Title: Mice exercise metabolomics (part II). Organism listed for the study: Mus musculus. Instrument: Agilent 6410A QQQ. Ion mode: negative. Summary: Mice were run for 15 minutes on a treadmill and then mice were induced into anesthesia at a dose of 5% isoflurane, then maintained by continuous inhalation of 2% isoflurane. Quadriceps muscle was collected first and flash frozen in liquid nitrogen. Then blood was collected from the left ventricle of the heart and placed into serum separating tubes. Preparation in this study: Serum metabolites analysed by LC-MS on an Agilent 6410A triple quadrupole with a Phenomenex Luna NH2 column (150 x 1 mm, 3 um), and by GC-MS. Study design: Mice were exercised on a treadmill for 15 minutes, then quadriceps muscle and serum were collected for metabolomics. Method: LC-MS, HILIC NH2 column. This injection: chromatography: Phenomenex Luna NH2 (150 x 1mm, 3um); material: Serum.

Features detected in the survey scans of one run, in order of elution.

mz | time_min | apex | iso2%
199.806 | 15.72 | 1.2e3 | -
243.123 | 15.72 | 1.2e3 | -
258.926 | 15.72 | 1.1e3 | -
208.936 | 15.73 | 3.4e3 | -
116.962 | 15.73 | 1.4e3 | -
231.099 | 15.73 | 1.2e3 | -
470.255 | 15.73 | 1.2e3 | -
263.048 | 15.73 | 9.8e2 | -
285.208 | 15.73 | 8.8e2 | -
232.924 | 15.75 | 4.0e3 | -
154.946 | 15.75 | 3.6e3 | -
399.100 | 15.75 | 1.7e3 | -
327.019 | 15.75 | 1.1e3 | -
258.922 | 15.75 | 1.0e3 | -
115.080 | 15.75 | 9.3e2 | -
112.899 | 15.77 | 1.0e3 | -
399.105 | 15.78 | 2.8e3 | -
210.931 | 15.78 | 2.0e3 | -
263.110 | 15.78 | 9.0e2 | -
250.980 | 15.80 | 1.2e3 | -
257.822 | 15.80 | 1.2e3 | -
208.073 | 15.80 | 1.1e3 | -
192.904 | 15.80 | 8.8e2 | -
325.024 | 15.82 | 2.0e3 | -
114.929 | 15.82 | 1.2e3 | -
256.240 | 15.82 | 9.1e2 | -
261.063 | 15.83 | 2.0e3 | -
201.080 | 15.83 | 1.4e3 | -
288.913 | 15.83 | 1.2e3 | -
192.961 | 15.83 | 9.0e2 | -
220.887 | 15.85 | 1.4e3 | -
144.069 | 15.85 | 1.0e3 | -
331.108 | 15.85 | 9.8e2 | -
233.082 | 15.87 | 1.1e3 | -
288.976 | 15.87 | 9.1e2 | -
130.054 | 15.88 | 4.3e3 | -
188.910 | 15.88 | 1.2e3 | -
304.067 | 15.88 | 9.8e2 | -
171.145 | 15.88 | 9.3e2 | -
141.020 | 15.88 | 9.0e2 | -
203.090 | 15.90 | 1.7e3 | -
211.059 | 15.92 | 2.4e3 | -
283.266 | 15.92 | 2.2e3 | -
285.100 | 15.92 | 1.1e3 | -
217.107 | 15.93 | 1.6e3 | -
204.047 | 15.97 | 1.9e3 | -
143.112 | 15.97 | 1.2e3 | -
225.066 | 15.98 | 2.1e3 | -
238.989 | 15.98 | 1.7e3 | -
108.910 | 15.98 | 1.2e3 | -
285.112 | 16.00 | 1.2e3 | -
310.805 | 16.00 | 9.2e2 | -
313.054 | 16.02 | 2.2e3 | -
157.132 | 16.02 | 1.8e3 | -
651.105 | 16.02 | 9.8e2 | -
154.955 | 16.03 | 3.6e3 | -
283.275 | 16.03 | 1.8e3 | -
638.072 | 16.03 | 1.8e3 | -
117.027 | 16.03 | 1.3e3 | -
136.903 | 16.03 | 1.0e3 | -
74.034 | 16.05 | 2.4e3 | -
116.971 | 16.05 | 1.5e3 | -
248.983 | 16.07 | 3.7e3 | -
236.871 | 16.07 | 2.7e3 | -
275.034 | 16.08 | 2.5e3 | -
170.981 | 16.08 | 2.3e3 | -
279.046 | 16.08 | 1.7e3 | -
136.037 | 16.08 | 1.7e3 | -
256.248 | 16.08 | 1.1e3 | -
237.000 | 16.10 | 1.8e3 | -
110.908 | 16.10 | 1.2e3 | -
176.056 | 16.10 | 1.2e3 | -
108.912 | 16.10 | 1.2e3 | -
192.970 | 16.10 | 9.0e2 | -
624.059 | 16.12 | 2.1e3 | -
157.134 | 16.12 | 1.5e3 | -
564.073 | 16.12 | 1.3e3 | -
112.054 | 16.12 | 9.1e2 | -
572.088 | 16.13 | 2.8e3 | -
134.905 | 16.13 | 2.6e3 | -
188.991 | 16.13 | 1.8e3 | -
536.078 | 16.13 | 1.2e3 | -
208.081 | 16.13 | 1.0e3 | -
173.967 | 16.13 | 9.2e2 | -
255.243 | 16.17 | 4.2e3 | -
154.950 | 16.18 | 4.0e3 | -
132.946 | 16.18 | 2.3e3 | -
171.014 | 16.18 | 2.2e3 | -
286.978 | 16.18 | 2.1e3 | -
147.038 | 16.18 | 1.9e3 | -
358.103 | 16.18 | 1.4e3 | -
188.913 | 16.18 | 1.2e3 | -
136.900 | 16.18 | 8.7e2 | -
59.022 | 16.20 | 2.6e3 | -
243.038 | 16.20 | 1.5e3 | -
560.083 | 16.20 | 1.5e3 | -
78.965 | 16.20 | 1.4e3 | -
220.898 | 16.20 | 1.3e3 | -
307.088 | 16.20 | 1.1e3 | -
250.987 | 16.20 | 1.1e3 | -
